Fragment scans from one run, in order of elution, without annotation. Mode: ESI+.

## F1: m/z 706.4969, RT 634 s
mz|relative abundance
706.487|1.00
704.971|0.09
704.805|0.06
704.450|0.07
696.906|0.02
670.473|0.03
619.396|0.03
566.886|0.04
436.945|0.03
430.911|0.25
366.142|0.03
365.133|0.12
362.931|0.13
294.940|0.05
230.985|0.03
226.951|0.37
215.141|0.04
203.128|0.02
180.118|0.02
162.997|0.03
158.962|0.12
87.048|0.02

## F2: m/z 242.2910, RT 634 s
mz|relative abundance
107.965|1.00
90.978|0.25
87.060|0.20
85.100|0.18

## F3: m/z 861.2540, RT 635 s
mz|relative abundance
861.265|1.00
859.721|0.02
859.593|0.05
859.268|0.03
859.076|0.02
858.676|0.04
858.597|0.03
857.699|0.03
857.578|0.03
841.564|0.02
803.562|0.03
803.233|0.03
768.594|0.02
619.414|0.02
583.385|0.02
561.355|0.02
467.311|0.02
362.914|0.04
226.951|0.04
216.924|0.02
158.964|0.02
132.987|0.02

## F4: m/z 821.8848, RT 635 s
mz|relative abundance
821.885|1.00
819.644|0.12
809.107|0.07
806.879|0.10
803.910|0.15
803.558|0.28
803.221|0.47
802.886|0.28
785.994|0.06
755.698|0.07
705.459|0.10
686.933|0.06
536.350|0.07
483.939|0.07
430.869|0.10
399.304|0.07
362.932|0.07
354.237|0.07
336.928|0.07
288.172|0.07
226.950|0.25
158.964|0.14

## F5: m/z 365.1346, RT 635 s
mz|relative abundance
365.136|1.00
363.245|0.02
363.214|0.01
228.936|0.01
227.953|0.02
226.952|0.22
162.996|0.02
158.964|0.17
90.976|0.17

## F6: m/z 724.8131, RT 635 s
mz|relative abundance
724.817|0.34
722.520|0.07
722.000|0.06
721.623|0.08
721.495|0.09
706.815|0.09
706.487|0.10
706.144|0.19
704.443|0.05
687.437|0.12
686.432|0.40
685.438|1.00
362.931|0.04
226.951|0.14

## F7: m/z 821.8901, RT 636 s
mz|relative abundance
821.898|1.00
820.194|0.10
819.574|0.06
818.259|0.07
818.085|0.08
806.901|0.06
803.552|0.17
803.225|0.30
802.898|0.22
798.618|0.07
787.212|0.07
770.097|0.07
430.917|0.07
379.926|0.06
313.202|0.08
298.971|0.06
252.874|0.08
226.951|0.23
226.928|0.07
200.951|0.06
135.006|0.06
128.955|0.05

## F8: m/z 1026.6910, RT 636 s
mz|relative abundance
1026.696|0.84
989.673|0.20
979.657|0.22
896.525|0.26
896.049|0.20
872.825|0.22
763.984|0.27
686.442|0.28
685.438|0.27
601.439|0.20
566.893|0.20
513.379|0.19
465.259|0.19
439.397|0.20
413.317|0.18
366.146|0.38
365.134|1.00
362.925|0.31
289.139|0.23
226.953|0.86
184.887|0.19
158.963|0.40

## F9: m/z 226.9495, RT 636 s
mz|relative abundance
158.964|0.40
90.976|1.00

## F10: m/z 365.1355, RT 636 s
mz|relative abundance
365.136|1.00
363.240|0.02
363.196|0.01
230.984|0.01
227.956|0.02
226.949|0.16
220.060|0.01
161.015|0.02
158.964|0.12
158.934|0.01
101.070|0.01
92.981|0.01
90.977|0.19

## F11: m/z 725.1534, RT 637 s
mz|relative abundance
725.155|0.61
723.489|0.10
722.589|0.05
722.499|0.05
721.484|0.06
711.639|0.07
706.805|0.07
706.497|0.13
706.422|0.05
706.138|0.09
704.968|0.05
704.471|0.09
687.446|0.21
686.438|0.58
686.347|0.06
685.436|1.00
430.929|0.08
336.935|0.04
226.950|0.08
216.917|0.05
174.124|0.05
158.962|0.05

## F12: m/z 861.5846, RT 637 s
mz|relative abundance
859.995|0.28
859.948|0.28
859.722|0.49
859.616|0.58
859.269|0.32
859.098|0.30
858.997|0.22
858.661|0.30
858.578|0.43
855.801|0.22
854.582|0.22
846.971|0.26
841.569|0.23
802.895|0.24
505.329|0.22
504.319|0.25
501.403|0.33
430.911|0.41
420.882|0.28
320.868|0.24
226.950|1.00
158.964|0.49

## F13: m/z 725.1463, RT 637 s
mz|relative abundance
725.151|1.00
723.596|0.06
723.485|0.06
722.514|0.05
721.503|0.11
709.473|0.07
707.152|0.08
706.482|0.15
706.135|0.07
705.804|0.14
705.474|0.05
687.453|0.08
686.533|0.05
686.441|0.42
686.384|0.10
685.437|0.80
685.058|0.05
675.459|0.04
488.875|0.05
430.908|0.06
337.103|0.06
226.949|0.15

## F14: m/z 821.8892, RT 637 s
mz|relative abundance
821.892|1.00
820.187|0.08
819.905|0.07
819.682|0.06
817.700|0.05
817.640|0.05
806.899|0.13
806.555|0.07
803.563|0.13
803.218|0.10
802.886|0.11
762.523|0.06
706.503|0.06
549.458|0.05
442.904|0.06
430.919|0.09
399.305|0.05
343.221|0.08
306.688|0.06
243.945|0.05
226.952|0.09
158.965|0.24

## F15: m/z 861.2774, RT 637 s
mz|relative abundance
861.266|1.00
859.612|0.07
858.592|0.03
858.284|0.03
857.626|0.02
851.210|0.02
848.789|0.02
802.890|0.04
725.480|0.02
694.861|0.02
690.815|0.03
641.439|0.02
619.391|0.02
587.540|0.02
581.412|0.02
489.394|0.02
373.207|0.02
352.884|0.02
331.328|0.02
273.189|0.02
226.951|0.16
158.962|0.05

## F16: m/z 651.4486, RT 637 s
mz|relative abundance
651.444|0.56
649.449|0.11
649.417|0.09
649.125|0.06
648.783|0.08
648.432|0.14
648.371|0.09
648.125|0.09
648.079|0.06
647.740|0.05
639.469|0.05
447.903|0.12
379.913|0.07
339.113|0.07
338.109|0.28
337.104|1.00
248.158|0.05
243.942|0.07
226.952|0.08
176.031|0.05
158.966|0.11
90.975|0.08

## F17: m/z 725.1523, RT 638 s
mz|relative abundance
725.152|1.00
723.582|0.03
723.496|0.07
723.163|0.04
722.509|0.07
721.509|0.06
709.487|0.05
707.163|0.03
706.494|0.13
706.149|0.12
705.799|0.07
705.485|0.07
687.443|0.06
686.445|0.30
685.440|0.55
685.361|0.07
664.473|0.04
592.821|0.03
517.895|0.04
362.945|0.04
226.952|0.11
158.964|0.04

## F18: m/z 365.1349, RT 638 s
mz|relative abundance
365.137|1.00
363.243|0.03
363.155|0.01
247.158|0.01
243.102|0.02
231.051|0.01
227.958|0.02
226.951|0.22
163.084|0.01
161.011|0.01
158.964|0.12
90.978|0.24

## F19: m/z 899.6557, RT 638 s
mz|relative abundance
899.649|1.00
898.120|0.04
897.736|0.05
896.127|0.05
879.594|0.11
864.628|0.04
841.263|0.06
788.861|0.04
760.825|0.04
725.841|0.04
624.849|0.05
587.562|0.06
560.526|0.05
559.521|0.14
420.890|0.04
365.135|0.06
358.960|0.05
268.968|0.06
226.953|0.36
191.073|0.04
158.963|0.09
148.962|0.05

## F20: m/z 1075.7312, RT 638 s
mz|relative abundance
1075.726|1.00
1074.228|0.11
1073.756|0.16
1073.625|0.08
1073.240|0.11
1072.661|0.16
1052.688|0.11
1020.204|0.07
906.828|0.15
803.709|0.08
770.849|0.19
624.846|0.08
609.520|0.07
498.931|0.10
434.963|0.08
430.907|0.26
394.881|0.08
371.245|0.11
365.151|0.08
362.932|0.14
226.952|0.87
158.965|0.22

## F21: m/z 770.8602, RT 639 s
mz|relative abundance
768.509|0.07
767.758|0.05
767.532|0.07
748.839|0.04
734.005|0.05
725.164|0.05
702.864|0.05
634.874|0.18
566.888|0.23
499.916|0.07
498.904|0.48
430.913|0.41
363.924|0.05
362.927|0.29
227.955|0.11
226.952|1.00
163.001|0.04
158.965|0.20

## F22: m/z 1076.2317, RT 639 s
mz|relative abundance
1076.226|1.00
1074.208|0.05
1073.750|0.07
1073.202|0.10
1053.248|0.06
1046.695|0.07
1038.232|0.06
1023.712|0.06
937.720|0.05
923.922|0.05
770.865|0.14
763.542|0.05
566.893|0.06
498.900|0.06
430.909|0.09
420.923|0.07
362.929|0.19
298.978|0.07
294.937|0.09
226.952|0.49
162.998|0.08
158.963|0.11

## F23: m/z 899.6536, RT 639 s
mz|relative abundance
899.651|1.00
897.647|0.11
896.295|0.07
889.295|0.08
880.608|0.14
879.597|0.12
879.099|0.12
878.595|0.10
780.108|0.08
768.678|0.07
676.915|0.07
614.420|0.07
599.815|0.07
559.525|0.33
498.893|0.07
430.920|0.07
410.286|0.09
362.918|0.16
354.908|0.07
226.953|0.52
200.951|0.07
158.966|0.16

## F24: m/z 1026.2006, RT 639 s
mz|relative abundance
1026.203|0.46
1024.163|0.15
1023.201|0.16
896.536|0.20
896.035|0.14
895.522|0.30
697.343|0.15
609.297|0.13
437.194|0.17
430.917|0.18
366.140|0.28
365.137|0.79
362.924|0.20
361.190|0.15
337.101|0.15
331.169|0.13
294.943|0.16
256.968|0.17
228.955|0.14
226.952|1.00
200.954|0.20
158.964|0.31

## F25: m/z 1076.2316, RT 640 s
mz|relative abundance
1076.229|1.00
1074.544|0.03
1073.759|0.03
1073.692|0.05
1073.243|0.08
1072.706|0.07
1054.246|0.05
1053.738|0.03
1053.222|0.06
1052.733|0.03
1047.702|0.03
1024.685|0.03
908.834|0.03
838.817|0.03
809.058|0.03
804.819|0.03
770.854|0.04
634.867|0.06
430.912|0.24
362.929|0.12
227.958|0.03
226.950|0.23

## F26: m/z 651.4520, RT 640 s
mz|relative abundance
649.450|0.09
648.779|0.08
648.453|0.20
648.107|0.08
447.908|0.06
430.913|0.05
362.924|0.07
338.110|0.17
337.105|1.00
243.944|0.04
226.955|0.24

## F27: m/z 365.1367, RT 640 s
mz|relative abundance
365.137|1.00
363.241|0.04
243.095|0.02
227.958|0.02
226.952|0.33
158.963|0.22
90.977|0.25

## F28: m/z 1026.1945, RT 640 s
mz|relative abundance
1026.193|0.64
1023.750|0.19
896.526|0.17
896.021|0.24
895.514|0.25
787.862|0.18
697.358|0.23
685.451|0.15
557.428|0.18
513.394|0.45
488.781|0.15
430.922|0.38
365.137|0.98
338.117|0.16
315.174|0.18
289.144|0.17
247.097|0.15
226.953|1.00
200.953|0.17
158.966|0.16
149.095|0.22
133.085|0.21

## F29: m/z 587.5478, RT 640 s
mz|relative abundance
587.552|1.00
585.757|0.04
585.535|0.05
585.424|0.04
585.067|0.06
583.920|0.04
555.369|0.08
451.182|0.06
408.930|0.04
377.838|0.04
365.003|0.04
312.994|0.04
301.008|0.06
243.945|0.06
226.953|0.14
216.920|0.12
184.979|0.03
177.008|0.08
175.024|0.05
152.039|0.04
87.977|0.05
77.075|0.04

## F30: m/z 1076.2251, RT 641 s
mz|relative abundance
1076.224|1.00
1074.268|0.06
1073.709|0.07
1073.221|0.10
1072.699|0.06
1054.243|0.06
1053.229|0.05
1052.718|0.06
1046.732|0.05
938.776|0.06
838.830|0.07
770.848|0.05
566.891|0.05
498.907|0.05
430.905|0.10
362.925|0.15
313.198|0.05
311.928|0.05
265.960|0.06
227.943|0.05
226.953|0.53
226.923|0.05

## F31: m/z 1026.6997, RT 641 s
mz|relative abundance
1026.692|0.65
1024.226|0.17
1022.951|0.13
989.669|0.18
988.677|0.20
938.613|0.14
896.023|0.35
830.137|0.13
763.954|0.14
513.401|0.16
498.902|0.23
463.248|0.16
437.184|0.15
430.908|0.13
365.135|0.98
362.923|0.30
337.109|0.18
293.126|0.12
243.938|0.14
226.951|1.00
158.966|0.40
149.092|0.40

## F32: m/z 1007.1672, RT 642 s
mz|relative abundance
1007.159|0.51
1004.797|0.10
1003.795|0.07
1003.706|0.08
983.716|0.06
974.816|0.06
780.463|0.06
770.842|0.07
732.806|0.07
702.858|0.08
648.417|0.06
566.890|0.15
498.898|0.11
472.342|0.07
430.907|0.11
362.923|0.26
309.982|0.06
255.154|0.06
226.951|1.00
200.955|0.10
161.002|0.06
158.962|0.16

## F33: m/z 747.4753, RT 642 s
mz|relative abundance
747.480|0.33
745.479|0.23
745.170|0.23
744.828|0.27
744.500|0.35
744.166|0.24
733.097|0.11
726.164|0.58
725.830|0.60
725.481|0.88
725.152|1.00
724.821|0.69
710.387|0.13
709.367|0.20
662.444|0.10
540.911|0.10
362.927|0.12
282.968|0.10
226.949|0.43
200.950|0.20
158.966|0.29
129.984|0.10

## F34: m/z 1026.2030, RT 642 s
mz|relative abundance
1024.121|0.13
989.697|0.14
988.688|0.14
988.656|0.14
963.824|0.13
896.524|0.17
896.022|0.19
895.510|0.27
763.968|0.13
583.878|0.15
580.415|0.13
557.408|0.17
514.390|0.16
488.875|0.13
366.138|0.33
365.134|1.00
352.888|0.13
227.958|0.22
226.950|0.87
210.132|0.13
158.963|0.16
90.976|0.16

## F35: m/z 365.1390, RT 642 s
mz|relative abundance
365.134|1.00
363.241|0.01
362.242|0.01
298.969|0.01
243.096|0.01
226.951|0.19
161.018|0.01
158.963|0.15
90.977|0.14

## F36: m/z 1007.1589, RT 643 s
mz|relative abundance
1007.166|1.00
1004.197|0.13
1003.672|0.12
874.012|0.08
873.808|0.08
861.268|0.15
771.859|0.10
770.857|0.13
702.871|0.29
634.881|0.10
513.418|0.10
498.902|0.15
471.391|0.08
431.918|0.08
430.910|0.24
362.925|0.49
326.884|0.08
294.940|0.15
226.951|0.74
158.965|0.36
131.034|0.08
90.976|0.10

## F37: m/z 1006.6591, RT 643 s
mz|relative abundance
1006.659|1.00
1004.681|0.14
1004.188|0.08
838.864|0.08
774.881|0.06
703.868|0.08
702.863|0.16
634.881|0.08
566.889|0.13
498.923|0.06
491.092|0.07
430.908|0.08
365.085|0.05
362.921|0.14
337.109|0.11
320.876|0.05
294.935|0.10
262.004|0.05
256.968|0.06
226.952|0.71
158.964|0.20
90.979|0.09

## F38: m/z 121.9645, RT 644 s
mz|relative abundance
121.965|1.00
116.950|0.03

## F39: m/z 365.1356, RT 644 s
mz|relative abundance
365.135|1.00
363.264|0.01
363.180|0.01
227.954|0.03
226.950|0.23
162.993|0.01
158.965|0.15
92.980|0.01
90.976|0.16

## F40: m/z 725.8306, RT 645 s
mz|relative abundance
725.828|1.00
723.840|0.05
723.505|0.06
723.157|0.05
722.514|0.04
721.500|0.03
720.472|0.03
709.483|0.09
706.817|0.07
706.144|0.03
705.812|0.04
687.448|0.03
687.418|0.03
686.438|0.26
685.434|0.54
646.739|0.02
420.884|0.04
308.806|0.02
226.945|0.04
226.928|0.03
186.124|0.03
101.071|0.03

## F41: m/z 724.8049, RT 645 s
mz|relative abundance
722.530|0.15
721.620|0.09
721.499|0.14
709.739|0.07
709.475|0.14
706.808|0.08
706.490|0.06
706.130|0.07
687.451|0.15
686.440|0.40
685.435|1.00
625.917|0.07
589.373|0.07
313.198|0.08
294.935|0.10
226.951|0.13
175.134|0.06
158.962|0.08
87.044|0.08

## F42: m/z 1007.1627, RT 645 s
mz|relative abundance
1007.155|1.00
1003.774|0.05
938.448|0.05
838.852|0.05
770.846|0.10
703.862|0.05
702.861|0.14
634.869|0.08
566.892|0.06
498.914|0.06
433.931|0.04
432.867|0.04
430.911|0.17
430.870|0.05
426.295|0.04
363.934|0.04
362.922|0.10
294.941|0.09
226.949|0.52
226.917|0.08
198.246|0.05
158.966|0.12

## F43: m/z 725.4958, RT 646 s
mz|relative abundance
725.491|1.00
723.842|0.03
723.521|0.02
723.155|0.03
722.639|0.02
721.676|0.02
709.739|0.02
706.478|0.03
687.445|0.03
686.434|0.15
685.434|0.35
685.371|0.02
685.294|0.02
337.109|0.02
294.938|0.02
252.875|0.02
247.835|0.02
244.163|0.04
226.953|0.07
163.001|0.02
158.958|0.03
87.043|0.05

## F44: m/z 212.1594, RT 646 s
mz|relative abundance
132.092|0.05
131.090|0.10
130.086|1.00

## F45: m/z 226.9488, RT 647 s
mz|relative abundance
158.964|0.43
90.977|1.00

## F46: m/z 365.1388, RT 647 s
mz|relative abundance
365.136|1.00
363.262|0.01
363.095|0.01
243.101|0.02
243.057|0.01
231.066|0.01
230.982|0.01
226.950|0.18
226.885|0.01
184.895|0.01
163.001|0.02
159.968|0.02
158.964|0.18
151.098|0.01
90.977|0.19

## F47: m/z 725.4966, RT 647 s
mz|relative abundance
725.492|1.00
723.841|0.04
723.628|0.03
723.508|0.05
723.160|0.02
722.526|0.03
709.989|0.03
709.493|0.03
706.140|0.03
705.810|0.02
687.444|0.05
686.430|0.13
685.436|0.48
685.378|0.03
683.955|0.02
669.001|0.02
538.347|0.03
427.277|0.02
420.889|0.03
315.197|0.03
226.949|0.11
117.089|0.03

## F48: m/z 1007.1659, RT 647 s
mz|relative abundance
1007.160|1.00
1005.161|0.04
1004.709|0.04
1004.663|0.04
1004.190|0.10
1003.972|0.05
1003.774|0.04
1003.624|0.05
936.792|0.04
706.985|0.04
704.925|0.04
702.871|0.05
566.877|0.04
557.421|0.04
464.897|0.06
433.899|0.03
431.909|0.04
430.916|0.14
362.926|0.11
298.969|0.04
226.952|0.44
158.962|0.06

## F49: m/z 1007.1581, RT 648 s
mz|relative abundance
1007.158|1.00
1005.175|0.05
1004.737|0.03
1004.686|0.04
1004.183|0.08
967.121|0.03
874.013|0.03
873.503|0.04
702.860|0.07
634.875|0.06
566.892|0.03
431.240|0.03
430.909|0.06
379.920|0.04
362.931|0.09
354.893|0.03
298.972|0.03
294.936|0.07
289.135|0.04
284.981|0.03
226.951|0.31
149.097|0.04

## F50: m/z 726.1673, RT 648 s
mz|relative abundance
726.166|1.00
724.499|0.06
723.961|0.07
723.558|0.07
723.485|0.09
722.606|0.06
718.822|0.05
706.482|0.05
705.469|0.06
687.438|0.10
686.440|0.43
685.438|0.83
646.905|0.05
554.391|0.05
445.290|0.05
362.930|0.12
337.101|0.07
226.950|0.12
215.114|0.05
158.962|0.05
118.096|0.06
117.091|0.07

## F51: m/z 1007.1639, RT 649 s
mz|relative abundance
1007.160|1.00
1005.175|0.04
1004.700|0.05
1004.186|0.04
1003.708|0.03
946.855|0.02
906.817|0.02
861.274|0.02
838.836|0.02
801.856|0.02
770.833|0.03
702.870|0.07
634.870|0.02
566.886|0.03
498.913|0.04
430.916|0.06
365.154|0.02
362.930|0.07
226.952|0.20
158.963|0.11
155.043|0.02
90.978|0.02

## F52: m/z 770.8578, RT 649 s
mz|relative abundance
768.652|0.05
767.647|0.04
767.507|0.11
744.836|0.04
733.481|0.05
706.624|0.09
702.870|0.06
634.878|0.09
566.893|0.22
566.831|0.06
499.895|0.07
498.902|0.23
430.913|0.34
362.925|0.33
294.939|0.07
226.951|1.00
200.955|0.05
158.964|0.41
90.977|0.08

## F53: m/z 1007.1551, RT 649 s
mz|relative abundance
1007.161|1.00
1005.221|0.05
1005.175|0.04
1004.685|0.07
1004.173|0.06
873.518|0.03
838.841|0.03
770.836|0.02
702.866|0.06
634.871|0.04
566.887|0.02
498.900|0.03
430.909|0.14
362.925|0.06
294.944|0.03
243.941|0.04
227.961|0.04
226.951|0.27
188.106|0.04
158.964|0.06
149.094|0.02
135.004|0.03

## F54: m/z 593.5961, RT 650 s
mz|relative abundance
593.604|0.62
590.397|0.13
573.379|0.13
392.888|0.10
389.971|0.08
362.923|0.11
338.334|0.07
337.096|0.09
329.350|0.07
328.339|0.15
320.871|0.08
311.315|0.07
310.309|1.00
309.330|0.35
287.157|0.08
264.165|0.08
226.948|0.13
184.894|0.07
181.945|0.09
178.021|0.07
158.962|0.13
90.975|0.11

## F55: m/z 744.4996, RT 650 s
mz|relative abundance
744.497|1.00
742.498|0.13
741.983|0.09
741.506|0.13
726.498|0.29
726.167|0.29
725.833|0.08
725.497|0.53
725.254|0.11
725.144|0.23
724.823|0.10
701.485|0.08
700.964|0.08
470.927|0.10
469.926|0.09
444.301|0.09
430.919|0.31
362.923|0.13
265.960|0.15
226.950|0.46
158.963|0.12
150.128|0.28

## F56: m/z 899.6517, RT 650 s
mz|relative abundance
899.647|1.00
897.646|0.10
895.607|0.16
886.396|0.10
879.921|0.12
879.610|0.20
879.115|0.11
878.594|0.15
856.671|0.13
785.536|0.13
624.841|0.13
587.546|0.19
560.520|0.13
559.520|0.11
430.922|0.21
420.887|0.16
362.927|0.10
352.894|0.11
284.910|0.12
226.954|0.64
158.964|0.19
90.972|0.10

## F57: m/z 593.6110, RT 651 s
mz|relative abundance
591.434|0.12
591.373|0.20
590.740|0.20
590.564|0.14
590.070|0.11
590.011|0.10
589.838|0.08
559.853|0.08
523.082|0.11
413.010|0.08
395.226|0.08
365.123|0.09
340.354|0.07
327.333|0.26
318.998|0.09
312.325|0.12
311.309|0.26
310.310|1.00
309.326|0.09
270.123|0.08
226.951|0.26
177.085|0.10

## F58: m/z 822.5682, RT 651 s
mz|relative abundance
822.572|1.00
821.058|0.17
820.901|0.08
820.536|0.15
803.227|0.13
802.842|0.10
802.560|0.08
798.192|0.11
797.858|0.10
797.534|0.10
786.552|0.10
786.021|0.09
785.524|0.12
774.126|0.07
685.435|0.09
670.459|0.08
615.585|0.10
449.257|0.07
430.910|0.18
362.926|0.13
226.953|0.24
158.966|0.19

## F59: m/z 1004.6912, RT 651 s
mz|relative abundance
1001.690|0.27
993.927|0.19
970.190|0.20
959.064|0.18
880.587|0.18
874.017|0.31
702.852|0.26
575.474|0.17
557.410|0.23
504.854|0.18
430.913|0.53
362.923|0.53
338.098|0.28
337.104|0.49
329.249|0.17
303.144|0.20
270.977|0.18
249.121|0.20
243.948|0.20
226.952|1.00
158.961|0.62
149.101|0.40

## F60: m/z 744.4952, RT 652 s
mz|relative abundance
744.497|1.00
741.980|0.07
741.849|0.08
741.481|0.07
729.621|0.07
725.839|0.17
725.497|0.32
725.170|0.07
724.825|0.09
705.278|0.08
634.879|0.06
472.882|0.08
362.929|0.06
337.100|0.07
298.991|0.09
270.980|0.12
265.963|0.10
226.951|0.20
200.954|0.10
171.094|0.07
158.960|0.14
150.131|0.08

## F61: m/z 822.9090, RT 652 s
mz|relative abundance
820.543|0.16
819.905|0.13
819.821|0.14
819.219|0.13
817.061|0.15
814.540|0.20
811.374|0.16
807.969|0.13
803.888|0.16
803.567|0.31
802.874|0.18
798.194|0.17
797.513|0.13
786.032|0.17
727.847|0.14
685.447|0.14
607.406|0.13
498.891|0.14
362.929|0.17
352.909|0.17
226.951|1.00
158.969|0.28

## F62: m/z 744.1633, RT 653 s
mz|relative abundance
744.162|1.00
742.503|0.10
741.604|0.07
741.466|0.06
740.607|0.05
726.166|0.09
725.827|0.16
725.493|0.12
725.146|0.16
700.252|0.05
694.081|0.07
573.192|0.07
430.919|0.05
294.945|0.05
276.950|0.06
265.961|0.05
262.895|0.06
226.951|0.32
158.962|0.10
150.126|0.11
91.981|0.05
90.978|0.11

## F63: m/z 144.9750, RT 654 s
mz|relative abundance
131.960|0.10
121.966|1.00

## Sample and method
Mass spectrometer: maXis
Sample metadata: run type: blank
Project: Danone fermentation study
